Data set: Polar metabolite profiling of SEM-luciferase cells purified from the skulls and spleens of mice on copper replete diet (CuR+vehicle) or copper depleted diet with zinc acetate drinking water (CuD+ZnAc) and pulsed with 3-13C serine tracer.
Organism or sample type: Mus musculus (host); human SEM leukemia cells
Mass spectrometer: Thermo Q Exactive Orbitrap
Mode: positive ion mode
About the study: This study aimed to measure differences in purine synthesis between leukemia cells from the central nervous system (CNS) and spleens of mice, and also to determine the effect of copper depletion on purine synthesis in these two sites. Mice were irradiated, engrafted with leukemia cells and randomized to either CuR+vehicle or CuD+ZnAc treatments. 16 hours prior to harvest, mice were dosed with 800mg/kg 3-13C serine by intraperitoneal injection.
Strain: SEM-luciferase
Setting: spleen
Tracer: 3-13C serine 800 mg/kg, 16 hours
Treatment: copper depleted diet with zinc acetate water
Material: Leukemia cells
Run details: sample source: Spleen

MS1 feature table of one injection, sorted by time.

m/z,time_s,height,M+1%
507.970,973,6.1e4,-
324.203,975,3.4e5,22
330.250,975,1.3e5,-
399.372,975,1.1e5,-
397.357,975,9.9e4,-
183.039,975,9.3e4,-
340.196,975,9.2e4,-
200.091,975,7.8e4,-
245.216,975,7.6e4,-
302.221,975,7.1e4,-
284.212,975,6.5e4,-
115.086,975,6.3e4,-
273.246,976,5.2e5,18
289.239,976,2.6e5,-
709.901,976,2.1e5,-
339.248,976,1.8e5,-
177.039,976,7.4e4,-
180.174,976,6.6e4,-
296.034,977,2.7e5,-
436.316,977,1.8e5,-
258.102,977,1.5e5,-
710.331,977,1.2e5,-
238.085,977,8.6e4,-
614.449,977,7.5e4,-
252.153,977,7.5e4,-
121.101,977,7.4e4,-
216.120,977,6.9e4,-
365.086,977,6.4e4,-
168.137,977,6.4e4,-
140.106,978,8.1e4,-
621.285,979,1.2e5,-
258.199,979,7.4e4,-
247.082,981,1.3e5,-
217.188,981,1.0e5,-
224.089,981,7.8e4,-
297.231,981,6.2e4,-
383.380,982,2.2e5,-
712.187,982,7.9e4,-
168.101,982,7.7e4,-
288.244,982,6.1e4,-
